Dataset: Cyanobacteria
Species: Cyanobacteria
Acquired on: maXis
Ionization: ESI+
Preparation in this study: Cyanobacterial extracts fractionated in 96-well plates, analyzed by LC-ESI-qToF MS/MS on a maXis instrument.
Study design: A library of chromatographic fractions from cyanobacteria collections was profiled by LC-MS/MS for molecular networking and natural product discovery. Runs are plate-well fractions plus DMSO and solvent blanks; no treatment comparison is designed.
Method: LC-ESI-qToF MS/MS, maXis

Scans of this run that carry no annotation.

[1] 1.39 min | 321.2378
319.147 (6), 304.678 (6), 258.998 (10), 244.987 (6), 242.982 (8), 241.991 (9), 240.989 (33), 205.953 (5), 201.977 (5), 184.978 (5), 180.982 (16), 179.962 (6), 166.969 (5), 164.970 (8), 164.918 (5), 163.971 (5), 162.973 (100), 119.935 (5)

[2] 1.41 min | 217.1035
217.106 (30), 176.009 (41), 147.004 (9), 146.006 (100), 140.011 (8), 139.000 (8), 137.002 (74), 122.988 (9), 117.005 (9), 116.004 (26), 109.002 (10), 107.998 (8), 106.999 (36), 100.987 (8), 98.994 (9), 97.994 (23), 94.008 (11), 85.075 (8)

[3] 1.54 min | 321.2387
279.923 (6), 261.000 (7), 260.003 (6), 259.000 (6), 244.974 (6), 242.981 (18), 240.986 (43), 214.966 (9), 201.118 (6), 181.992 (7), 180.986 (27), 179.975 (10), 166.967 (7), 164.971 (15), 163.977 (21), 162.975 (100), 126.968 (6), 118.982 (7)

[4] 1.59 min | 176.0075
153.117 (7), 147.003 (6), 146.007 (75), 140.009 (8), 138.998 (7), 137.999 (15), 137.001 (100), 129.008 (6), 118.005 (5), 117.002 (7), 116.004 (35), 110.999 (5), 107.997 (14), 107.000 (97), 101.002 (25), 100.076 (6), 98.997 (6), 97.994 (67)

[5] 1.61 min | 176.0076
147.005 (8), 146.007 (83), 145.986 (4), 140.008 (7), 138.001 (9), 137.078 (6), 137.002 (100), 134.957 (5), 125.010 (7), 116.005 (43), 112.884 (4), 107.997 (5), 107.000 (67), 101.003 (21), 100.074 (6), 99.988 (5), 98.992 (8), 97.994 (70)

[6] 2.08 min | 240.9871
240.984 (12), 239.082 (5), 228.971 (6), 227.138 (9), 224.140 (5), 213.001 (7), 208.966 (7), 203.998 (5), 185.068 (6), 180.984 (15), 178.959 (6), 169.923 (5), 163.984 (10), 162.973 (100), 152.991 (8)

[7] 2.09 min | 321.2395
321.242 (11), 319.223 (6), 298.917 (8), 244.981 (10), 243.999 (8), 242.989 (14), 240.986 (54), 204.957 (10), 204.007 (11), 198.995 (7), 180.983 (8), 166.966 (21), 164.970 (8), 163.974 (7), 163.100 (7), 162.974 (100), 152.114 (8), 118.945 (6)

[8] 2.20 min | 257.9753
256.261 (17), 215.179 (11), 199.923 (8), 198.960 (18), 197.978 (11), 197.029 (8), 196.952 (11), 183.107 (9), 181.096 (9), 179.961 (13), 178.946 (100), 175.988 (8), 174.052 (8), 150.950 (10), 140.119 (9), 140.039 (8), 136.964 (10), 134.957 (40)

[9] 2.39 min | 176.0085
148.000 (12), 147.005 (14), 146.006 (61), 145.965 (9), 137.001 (83), 125.011 (12), 118.000 (11), 117.105 (7), 117.004 (19), 116.006 (67), 115.983 (7), 109.997 (8), 108.994 (28), 107.000 (100), 101.003 (37), 100.076 (14), 97.994 (96), 51.954 (8)

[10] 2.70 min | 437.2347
437.233 (100), 435.341 (9), 417.113 (10), 413.131 (9), 408.410 (10), 378.037 (9), 359.024 (10), 300.016 (10), 288.079 (9), 282.908 (14), 247.084 (8), 241.106 (12), 239.089 (10), 236.070 (10), 215.098 (11), 188.918 (9), 139.113 (10), 114.978 (9)

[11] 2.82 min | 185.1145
185.115 (100), 183.140 (10), 167.066 (7), 165.975 (5), 152.075 (6), 150.950 (6), 145.100 (8), 144.988 (5), 140.997 (6), 134.980 (8), 127.037 (14), 123.992 (6), 115.984 (5), 114.983 (6), 105.067 (6), 98.959 (5), 97.999 (6), 91.054 (5)

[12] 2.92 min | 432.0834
430.388 (100), 430.277 (12), 429.381 (13), 429.228 (12), 400.168 (16), 399.018 (12), 390.089 (16), 381.170 (15), 373.080 (14), 372.081 (50), 354.070 (86), 329.139 (14), 311.294 (39), 279.118 (13), 276.064 (12), 268.726 (13), 216.096 (13), 184.102 (17)
